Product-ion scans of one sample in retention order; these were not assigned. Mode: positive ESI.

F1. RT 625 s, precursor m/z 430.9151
• 226.952 , 100
• 429.319 , 15
• 294.948 , 9
• 329.855 , 5
• 358.803 , 5
• 226.898 , 5
• 280.266 , 5
• 158.964 , 5
• 281.227 , 5
• 142.117 , 5

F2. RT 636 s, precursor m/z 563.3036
• 563.301 , 100
• 226.951 , 10
• 535.272 , 10
• 535.305 , 9
• 362.925 , 9
• 436.253 , 7
• 536.280 , 7
• 430.918 , 7
• 447.216 , 6
• 158.965 , 6

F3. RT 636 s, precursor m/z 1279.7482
• 1279.754 , 100
• 1246.758 , 47
• 1247.748 , 31
• 1248.760 , 18
• 821.450 , 18
• 259.171 , 12
• 736.408 , 9
• 1249.768 , 9
• 822.422 , 9
• 985.582 , 8

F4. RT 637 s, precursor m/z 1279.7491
• 1279.748 , 100
• 1246.759 , 38
• 1247.761 , 34
• 821.445 , 27
• 1248.758 , 26
• 259.171 , 17
• 791.437 , 13
• 226.950 , 10
• 1205.676 , 10
• 823.463 , 9

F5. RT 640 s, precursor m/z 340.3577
• 340.357 , 100
• 338.347 , 14
• 321.312 , 10
• 111.126 , 7
• 338.221 , 7
• 301.080 , 7
• 188.957 , 6
• 210.880 , 6
• 322.254 , 6
• 310.158 , 6

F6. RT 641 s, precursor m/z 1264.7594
• 1264.757 , 100
• 226.952 , 17
• 260.178 , 10
• 556.887 , 10
• 1237.388 , 9
• 610.719 , 9
• 818.509 , 8
• 189.094 , 8
• 1208.898 , 8
• 1250.494 , 8

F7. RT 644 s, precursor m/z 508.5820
• 508.581 , 100
• 441.300 , 16
• 306.893 , 11
• 441.340 , 6
• 465.344 , 6
• 490.535 , 5
• 382.834 , 5
• 186.886 , 5
• 254.962 , 5
• 465.303 , 5

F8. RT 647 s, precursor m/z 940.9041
• 522.596 , 100
• 523.607 , 51
• 226.951 , 38
• 524.603 , 18
• 498.900 , 18
• 158.963 , 14
• 430.914 , 14
• 522.664 , 11
• 338.843 , 11
• 634.856 , 11

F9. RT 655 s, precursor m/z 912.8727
• 494.566 , 100
• 495.567 , 25
• 226.952 , 14
• 522.600 , 12
• 362.923 , 10
• 496.584 , 9
• 441.294 , 9
• 453.265 , 7
• 910.556 , 7
• 355.137 , 7

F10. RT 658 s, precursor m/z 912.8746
• 494.566 , 100
• 495.566 , 44
• 226.953 , 38
• 496.572 , 15
• 228.950 , 14
• 268.989 , 11
• 438.507 , 10
• 446.964 , 10
• 331.164 , 10
• 492.432 , 9

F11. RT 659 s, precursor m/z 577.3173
• 577.317 , 100
• 535.268 , 33
• 536.272 , 12
• 441.296 , 10
• 226.953 , 9
• 506.228 , 6
• 306.894 , 6
• 308.886 , 5
• 549.320 , 5
• 462.233 , 5

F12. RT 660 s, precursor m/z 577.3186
• 577.317 , 100
• 535.271 , 35
• 536.275 , 14
• 226.952 , 10
• 441.295 , 7
• 507.272 , 7
• 442.296 , 5
• 534.850 , 4
• 158.965 , 4
• 508.277 , 4

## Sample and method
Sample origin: Cyanobacteria
Acquired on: maXis
Study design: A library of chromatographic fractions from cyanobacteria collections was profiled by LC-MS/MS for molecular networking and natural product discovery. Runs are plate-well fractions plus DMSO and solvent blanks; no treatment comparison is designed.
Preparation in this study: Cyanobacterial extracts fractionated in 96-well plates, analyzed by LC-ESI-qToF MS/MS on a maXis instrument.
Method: LC-ESI-qToF MS/MS, maXis
Data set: Cyanobacteria
